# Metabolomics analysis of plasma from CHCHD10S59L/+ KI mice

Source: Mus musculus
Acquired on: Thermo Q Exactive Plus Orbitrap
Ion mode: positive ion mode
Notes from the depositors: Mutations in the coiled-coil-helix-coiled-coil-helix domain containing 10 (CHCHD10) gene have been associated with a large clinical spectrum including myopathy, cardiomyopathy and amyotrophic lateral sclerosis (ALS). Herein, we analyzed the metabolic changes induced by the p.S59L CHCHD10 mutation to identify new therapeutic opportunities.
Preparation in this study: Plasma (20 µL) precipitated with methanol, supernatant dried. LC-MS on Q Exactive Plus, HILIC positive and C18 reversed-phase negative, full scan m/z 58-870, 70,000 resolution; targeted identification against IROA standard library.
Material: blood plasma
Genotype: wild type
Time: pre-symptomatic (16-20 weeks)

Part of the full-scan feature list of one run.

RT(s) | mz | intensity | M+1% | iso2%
445 | 325.249 | 6.7e5 | 18 | -
445 | 838.564 | 4.1e5 | - | -
445 | 296.259 | 3.3e5 | - | -
446 | 388.297 | 3.3e5 | - | -
446 | 170.118 | 2.7e5 | - | -
446 | 74.097 | 5.6e5 | - | -
446 | 74.061 | 3.2e5 | - | -
446 | 172.095 | 8.0e5 | - | -
446 | 86.909 | 5.2e5 | - | -
446 | 61.041 | 4.7e5 | - | -
446 | 385.771 | 3.9e5 | - | -
446 | 188.069 | 3.2e5 | - | -
447 | 84.912 | 1.2e6 | - | -
447 | 102.092 | 6.9e5 | - | -
447 | 758.535 | 5.4e5 | 48 | -
447 | 757.560 | 1.1e6 | - | -
447 | 832.610 | 2.9e5 | 46 | -
447 | 810.531 | 1.1e6 | 48 | -
448 | 812.517 | 2.0e6 | 51 | 19
448 | 86.909 | 4.8e5 | - | -
448 | 72.082 | 5.2e5 | - | -
448 | 842.594 | 3.5e5 | - | -
449 | 83.061 | 8.6e5 | - | -
449 | 74.097 | 6.2e5 | - | -
449 | 777.585 | 6.1e5 | 28 | -
449 | 832.572 | 1.1e6 | 49 | -
449 | 824.485 | 5.4e5 | 41 | -
450 | 856.548 | 8.6e5 | 48 | 20
450 | 418.313 | 4.9e5 | 55 | -
450 | 400.795 | 4.0e5 | 24 | -
450 | 535.329 | 2.7e5 | - | -
450 | 102.092 | 2.0e6 | - | -
450 | 86.061 | 6.2e5 | - | -
450 | 280.203 | 2.8e5 | - | -
451 | 840.577 | 4.6e5 | 41 | -
451 | 100.076 | 4.5e5 | 8 | -
451 | 830.557 | 1.4e6 | 46 | -
451 | 820.538 | 8.4e5 | 49 | -
451 | 121.106 | 4.0e5 | - | -
452 | 74.097 | 6.0e5 | - | -
452 | 321.218 | 5.8e5 | 18 | -
453 | 83.061 | 9.5e5 | - | -
453 | 811.534 | 2.8e5 | - | -
454 | 688.457 | 3.6e5 | 36 | -
454 | 806.555 | 1.4e6 | 42 | -
454 | 804.577 | 7.4e5 | 44 | -
454 | 74.097 | 6.1e5 | - | -
454 | 826.528 | 1.1e6 | 53 | -
454 | 621.310 | 4.4e5 | 31 | -
454 | 482.325 | 2.7e5 | - | -
454 | 583.354 | 5.3e5 | 31 | -
455 | 842.525 | 6.6e5 | 45 | -
455 | 375.211 | 3.8e5 | 25 | -
455 | 380.096 | 3.5e5 | - | -
455 | 86.061 | 5.9e5 | - | -
455 | 651.481 | 3.1e5 | 21 | -
456 | 720.484 | 7.6e5 | 37 | 12
456 | 786.603 | 1.3e6 | 43 | -
456 | 784.588 | 3.3e5 | - | -
456 | 782.572 | 3.2e5 | - | -
456 | 650.478 | 6.9e5 | - | -
456 | 112.076 | 5.8e5 | - | -
457 | 404.298 | 1.1e6 | - | -
457 | 386.779 | 1.0e6 | 49 | -
457 | 674.478 | 5.4e5 | 35 | 9
457 | 86.097 | 3.3e5 | - | -
458 | 154.098 | 6.7e5 | 11 | -
458 | 404.799 | 5.0e5 | 31 | -
458 | 813.549 | 1.1e6 | - | -
458 | 496.318 | 5.6e5 | 31 | -
458 | 201.124 | 2.6e5 | - | -
459 | 86.097 | 4.3e5 | - | -
459 | 856.575 | 3.6e5 | - | -
460 | 802.526 | 1.1e6 | 42 | -
460 | 567.239 | 5.6e5 | 29 | -
460 | 86.061 | 6.2e5 | - | -
461 | 294.155 | 2.8e5 | - | -
461 | 786.603 | 2.8e5 | - | -
461 | 746.499 | 1.4e6 | 41 | 10
461 | 503.397 | 8.3e5 | 29 | 7
462 | 380.257 | 5.6e5 | 18 | -
463 | 732.483 | 2.0e6 | 44 | -
463 | 325.166 | 4.2e5 | - | -
463 | 770.439 | 2.6e5 | 49 | 21
463 | 714.473 | 5.7e5 | 36 | -
463 | 744.484 | 2.9e5 | - | -
465 | 758.572 | 2.1e6 | 52 | 29
465 | 131.082 | 1.9e6 | - | -
465 | 692.452 | 1.7e6 | 39 | 11
465 | 622.446 | 1.5e6 | 34 | 8
465 | 786.604 | 8.5e5 | 52 | -
465 | 112.076 | 5.7e5 | - | -
465 | 325.249 | 4.3e5 | - | -
465 | 363.205 | 2.8e5 | - | -
465 | 834.588 | 9.5e5 | 49 | 13
465 | 730.468 | 6.5e5 | - | -
466 | 462.334 | 1.1e6 | 31 | 5
466 | 244.155 | 3.8e5 | 13 | -
466 | 484.316 | 5.2e5 | 26 | -
466 | 500.290 | 3.6e5 | 31 | -
467 | 828.544 | 1.7e6 | 48 | -
467 | 716.488 | 5.5e5 | 39 | -
467 | 112.076 | 5.2e5 | - | -
467 | 734.495 | 3.5e5 | 41 | 13
467 | 822.552 | 2.8e5 | 52 | -
467 | 731.471 | 2.8e5 | - | -
468 | 708.483 | 9.2e5 | 43 | 10
469 | 706.500 | 2.8e5 | 33 | -
469 | 112.076 | 5.8e5 | 8 | -
470 | 728.488 | 3.3e5 | 45 | -
471 | 702.473 | 6.1e5 | 43 | -
471 | 844.539 | 4.9e5 | 50 | -
471 | 240.103 | 4.5e5 | 18 | -
471 | 756.424 | 3.5e5 | - | -
471 | 282.120 | 7.4e5 | 13 | -
472 | 375.211 | 4.4e5 | 22 | -
472 | 678.437 | 2.9e5 | 38 | -
473 | 74.097 | 9.7e5 | - | -
473 | 742.408 | 5.0e5 | 35 | 13
473 | 692.488 | 4.5e5 | 41 | 9
473 | 816.578 | 3.9e5 | 45 | -
474 | 686.442 | 9.9e5 | 44 | -
474 | 726.435 | 3.3e5 | 44 | -
474 | 132.102 | 1.5e6 | - | -
475 | 382.273 | 2.7e5 | - | -
476 | 88.076 | 1.6e6 | - | -
476 | 448.318 | 4.9e5 | - | -
477 | 482.303 | 2.7e5 | 40 | -
477 | 706.465 | 8.8e5 | 38 | -
478 | 688.457 | 1.4e6 | 40 | -
478 | 112.076 | 5.4e5 | - | -
478 | 74.061 | 3.7e5 | - | -
478 | 716.429 | 2.0e6 | - | -
478 | 86.061 | 6.3e5 | - | -
479 | 717.432 | 8.0e5 | 38 | -
479 | 700.456 | 1.6e6 | 40 | -
479 | 112.076 | 5.7e5 | - | -
480 | 770.536 | 3.8e5 | 39 | -
480 | 846.553 | 3.5e5 | - | -
480 | 664.493 | 2.6e5 | - | -
480 | 732.483 | 2.8e5 | 45 | -
481 | 194.139 | 1.4e6 | 10 | -
481 | 715.416 | 2.6e5 | - | -
481 | 698.439 | 4.0e5 | - | -
481 | 58.066 | 3.0e5 | - | -
482 | 86.061 | 9.4e5 | 5 | -
482 | 60.082 | 8.1e5 | - | -
482 | 720.483 | 5.0e5 | 45 | -
482 | 104.079 | 7.0e5 | - | -
482 | 112.076 | 5.7e5 | - | -
482 | 706.504 | 3.6e5 | - | -
482 | 674.441 | 1.4e6 | 43 | -
482 | 120.102 | 4.0e5 | - | -
483 | 714.413 | 5.8e5 | - | -
483 | 104.080 | 1.6e6 | - | -
483 | 74.061 | 4.2e5 | - | -
483 | 88.076 | 1.6e6 | - | -
483 | 313.213 | 1.1e6 | 19 | -
483 | 789.549 | 3.3e5 | - | -
484 | 744.446 | 3.2e5 | - | -
484 | 58.066 | 2.1e6 | - | -
485 | 59.074 | 5.0e5 | - | -
485 | 704.487 | 3.9e5 | 40 | -
485 | 378.276 | 2.8e5 | - | -
485 | 106.087 | 1.7e6 | - | -
485 | 788.546 | 8.6e5 | - | -
486 | 106.112 | 1.9e6 | - | -
486 | 61.041 | 5.8e5 | - | -
486 | 88.076 | 1.5e6 | 11 | -
486 | 104.079 | 1.5e6 | - | -
486 | 70.066 | 3.5e5 | - | -
487 | 735.503 | 9.0e5 | 29 | -
487 | 141.959 | 6.7e5 | - | -
487 | 60.045 | 4.3e5 | - | -
487 | 124.087 | 3.8e5 | - | -
487 | 734.499 | 2.0e6 | - | -
487 | 664.420 | 1.6e6 | 40 | -
487 | 88.076 | 1.5e6 | - | -
487 | 271.202 | 1.2e6 | 17 | -
487 | 717.455 | 4.1e5 | - | -
487 | 73.029 | 3.0e5 | - | -
487 | 241.204 | 2.7e5 | - | -
488 | 83.061 | 1.5e6 | - | -
488 | 519.392 | 8.7e5 | 33 | -
488 | 732.423 | 4.6e5 | 39 | -
489 | 716.452 | 9.1e5 | - | -
489 | 718.467 | 7.3e5 | 40 | -
489 | 686.441 | 6.9e5 | 42 | -
489 | 772.480 | 2.9e5 | 46 | -
490 | 307.202 | 5.1e5 | - | -
490 | 732.483 | 6.8e5 | 39 | -
490 | 702.412 | 3.5e5 | 43 | -
491 | 83.061 | 9.1e5 | - | -
491 | 184.074 | 1.5e6 | 6 | -
491 | 125.000 | 4.7e5 | - | -
491 | 61.041 | 4.5e5 | - | -
491 | 700.397 | 3.9e5 | 41 | -
491 | 98.985 | 4.7e5 | - | -
491 | 104.071 | 5.8e5 | - | -
492 | 74.097 | 8.2e5 | - | -
492 | 245.187 | 2.7e5 | - | -
492 | 704.452 | 1.0e6 | 33 | -
492 | 72.082 | 7.3e5 | 8 | -
493 | 636.462 | 4.3e5 | 32 | -
493 | 86.061 | 6.3e5 | - | -
494 | 678.473 | 1.3e6 | - | -
494 | 589.434 | 3.1e5 | 43 | -
494 | 104.071 | 1.1e6 | 6 | -
494 | 287.197 | 3.0e5 | - | -
494 | 679.477 | 5.3e5 | 22 | -
495 | 702.437 | 4.3e5 | - | -
495 | 649.429 | 3.0e5 | - | -
495 | 489.381 | 1.3e6 | 31 | 6
496 | 680.452 | 1.3e6 | 40 | 9
496 | 594.415 | 5.2e5 | 33 | -
496 | 746.462 | 6.3e5 | 44 | -
497 | 676.457 | 1.3e6 | 42 | -
497 | 72.082 | 9.8e5 | - | -
497 | 224.113 | 6.4e5 | - | -
497 | 112.076 | 5.5e5 | - | -
497 | 688.457 | 1.6e6 | 36 | 9
497 | 448.318 | 8.1e5 | 28 | 6
497 | 676.421 | 7.4e5 | 43 | -
497 | 325.249 | 3.8e5 | - | -
498 | 151.116 | 4.4e5 | - | -
498 | 132.102 | 1.8e6 | - | -
498 | 106.087 | 1.5e6 | - | -
498 | 650.405 | 1.3e6 | 36 | -
499 | 744.422 | 4.3e5 | 39 | 26
499 | 660.426 | 1.1e6 | 43 | -
500 | 728.450 | 3.5e5 | 48 | -
500 | 262.129 | 3.9e5 | - | -
500 | 704.392 | 1.2e6 | 34 | 14
501 | 280.140 | 4.0e5 | - | -
501 | 686.442 | 2.8e5 | 53 | -
501 | 688.419 | 1.8e6 | 36 | -
501 | 184.074 | 1.2e6 | 7 | -
501 | 187.108 | 6.4e5 | 11 | -
501 | 744.448 | 4.2e5 | - | -
501 | 125.000 | 3.3e5 | - | -
502 | 86.061 | 6.4e5 | - | -
502 | 678.436 | 9.5e5 | 40 | -
502 | 690.437 | 1.9e6 | 41 | -
502 | 674.382 | 9.0e5 | 40 | 14
502 | 658.408 | 8.7e5 | - | -
502 | 678.473 | 7.3e5 | 39 | -
502 | 760.479 | 3.6e5 | - | -
502 | 684.411 | 3.5e5 | 33 | -
503 | 170.118 | 3.9e5 | - | -
503 | 311.234 | 3.7e5 | - | -
503 | 786.604 | 3.0e5 | - | -
503 | 296.259 | 5.9e5 | - | -
503 | 758.572 | 5.4e5 | - | -
503 | 375.211 | 3.7e5 | - | -
503 | 704.452 | 1.4e6 | 40 | -
503 | 659.411 | 2.8e5 | - | -
504 | 799.672 | 6.8e5 | 56 | -
504 | 809.656 | 4.1e5 | 62 | -
505 | 650.441 | 1.6e6 | 36 | -
505 | 325.249 | 1.0e6 | 19 | -
505 | 674.442 | 9.0e5 | 34 | -
505 | 836.605 | 3.0e5 | 49 | -
505 | 785.656 | 1.5e6 | 49 | 23
506 | 303.885 | 8.2e5 | - | -
507 | 596.337 | 3.0e5 | 34 | -
507 | 674.405 | 7.8e5 | 43 | -
507 | 702.436 | 2.8e5 | - | -
508 | 827.667 | 3.4e5 | - | -
510 | 566.383 | 1.0e6 | 34 | 6
510 | 342.222 | 3.9e5 | 28 | -
510 | 718.432 | 1.4e6 | 37 | -
510 | 434.303 | 6.5e5 | 28 | -
510 | 698.381 | 2.8e5 | 35 | -
510 | 734.462 | 2.7e5 | 40 | -
511 | 662.405 | 2.1e6 | 42 | -
511 | 648.389 | 1.6e6 | 38 | 10
511 | 623.377 | 1.1e6 | 22 | -
512 | 649.429 | 1.0e6 | - | -
512 | 572.336 | 5.7e5 | 30 | -
512 | 708.483 | 4.3e5 | - | -
513 | 580.399 | 3.6e5 | 32 | -
513 | 757.625 | 6.9e5 | 46 | 29
513 | 645.401 | 4.0e5 | - | -
514 | 704.416 | 1.6e6 | 37 | -
514 | 750.495 | 4.8e5 | 40 | -
515 | 360.266 | 7.0e5 | 23 | -
515 | 733.451 | 3.2e5 | - | -
515 | 732.447 | 7.4e5 | - | -
515 | 705.593 | 4.6e5 | - | -
515 | 144.102 | 4.0e5 | 9 | -
516 | 808.573 | 1.0e6 | 53 | -
516 | 522.357 | 3.6e5 | - | -
516 | 451.329 | 2.7e5 | 24 | -
516 | 550.352 | 3.7e5 | 38 | -
517 | 303.885 | 2.0e6 | - | -
517 | 223.989 | 1.4e6 | - | -
517 | 186.957 | 6.5e5 | - | -
517 | 200.973 | 4.3e5 | - | -
517 | 325.249 | 4.0e5 | - | -
517 | 181.989 | 3.8e5 | - | -
517 | 470.813 | 3.7e5 | - | -
517 | 158.962 | 3.4e5 | - | -
517 | 494.813 | 3.0e5 | - | -
517 | 471.797 | 3.0e5 | - | -
517 | 296.259 | 2.7e5 | - | -
517 | 638.405 | 5.5e5 | - | -
517 | 639.413 | 1.1e6 | 37 | 8
519 | 634.410 | 2.1e6 | 40 | -
519 | 660.389 | 5.3e5 | - | -
519 | 305.162 | 4.4e5 | 18 | -
521 | 731.608 | 1.1e6 | 46 | 11
521 | 236.939 | 3.0e5 | - | -
521 | 303.885 | 1.2e6 | - | -
521 | 86.061 | 5.8e5 | - | -
521 | 729.593 | 1.5e6 | 45 | -
521 | 304.143 | 4.6e5 | 44 | -
522 | 84.082 | 4.7e5 | - | -
522 | 144.982 | 4.9e5 | - | -
522 | 88.076 | 1.6e6 | - | -
522 | 624.389 | 3.0e5 | - | -
523 | 720.410 | 2.8e5 | 38 | -
523 | 112.076 | 5.4e5 | - | -
523 | 86.061 | 5.4e5 | - | -
524 | 548.336 | 6.3e5 | 29 | -
524 | 85.029 | 3.5e5 | - | -
524 | 632.394 | 4.8e5 | 35 | -
525 | 650.441 | 1.2e6 | 37 | -
525 | 648.425 | 5.2e5 | 38 | -
525 | 83.061 | 1.3e6 | 7 | -
526 | 634.374 | 1.5e6 | 30 | -
526 | 722.463 | 1.3e6 | 38 | 10
526 | 552.367 | 1.1e6 | - | -
526 | 524.336 | 1.1e6 | 30 | 6
526 | 518.325 | 2.8e5 | 30 | -
526 | 127.051 | 3.0e5 | - | -
527 | 553.371 | 3.7e5 | - | -
528 | 90.056 | 2.8e5 | - | -
528 | 125.000 | 5.0e5 | - | -
528 | 802.494 | 3.4e5 | 59 | 21
529 | 184.074 | 1.8e6 | - | -
529 | 664.421 | 1.8e6 | 34 | -
529 | 741.533 | 9.2e5 | 40 | 13
529 | 725.559 | 6.5e5 | 49 | 10
529 | 809.577 | 3.4e5 | - | -
529 | 125.000 | 4.7e5 | - | -
530 | 495.329 | 3.2e5 | - | -
530 | 578.383 | 3.9e5 | - | -
530 | 680.452 | 1.2e6 | 41 | 10
530 | 494.325 | 1.2e6 | - | -
530 | 118.062 | 8.1e5 | - | -
530 | 304.143 | 3.9e5 | 43 | -
530 | 739.519 | 3.1e5 | 45 | -
531 | 662.441 | 3.2e5 | - | -
531 | 723.544 | 2.9e5 | 52 | -
531 | 113.964 | 4.7e5 | - | -
531 | 130.967 | 2.8e5 | - | -
532 | 660.366 | 1.1e6 | 33 | 13
532 | 644.392 | 7.4e5 | 33 | -
532 | 720.446 | 5.7e5 | - | -
532 | 690.400 | 3.8e5 | 46 | -
532 | 321.063 | 4.6e5 | 13 | -
532 | 636.425 | 1.1e6 | 32 | -
532 | 718.467 | 6.8e5 | 39 | -
532 | 644.335 | 3.9e5 | 32 | -
532 | 628.360 | 2.8e5 | - | -
533 | 634.410 | 3.3e5 | 41 | -
533 | 74.097 | 7.7e5 | 5 | -
534 | 116.038 | 2.8e5 | - | -
534 | 650.440 | 6.2e5 | 40 | -
534 | 624.389 | 4.3e5 | 35 | -
535 | 74.097 | 7.4e5 | - | -
535 | 664.456 | 6.5e5 | 35 | -
535 | 400.118 | 4.3e5 | 29 | -
535 | 708.445 | 3.4e5 | - | -
535 | 215.996 | 3.0e5 | - | -
536 | 675.546 | 1.2e6 | 43 | 8
536 | 540.903 | 3.4e5 | 78 | -
536 | 681.419 | 3.3e5 | 33 | -
536 | 688.360 | 2.7e5 | 40 | -
536 | 621.398 | 1.4e6 | - | -
536 | 61.041 | 5.2e5 | - | -
536 | 399.110 | 4.3e5 | - | -
536 | 117.068 | 7.4e5 | - | -
537 | 680.415 | 7.5e5 | - | -
537 | 72.082 | 6.5e5 | - | -
537 | 658.410 | 4.3e5 | 36 | 18
537 | 706.431 | 9.7e5 | - | -
537 | 475.365 | 3.8e5 | - | -
537 | 622.373 | 3.6e5 | 45 | -
537 | 622.444 | 3.6e5 | 42 | -
537 | 608.429 | 6.3e5 | 37 | -
537 | 564.368 | 3.2e5 | - | -
538 | 116.085 | 5.7e5 | - | -
538 | 666.435 | 5.2e5 | 38 | 12
538 | 707.435 | 3.4e5 | - | -
538 | 554.918 | 2.9e5 | 26 | -
538 | 762.458 | 2.8e5 | - | -
538 | 524.336 | 8.5e5 | 33 | 6
539 | 74.097 | 8.9e5 | 6 | -
539 | 72.082 | 6.9e5 | - | -
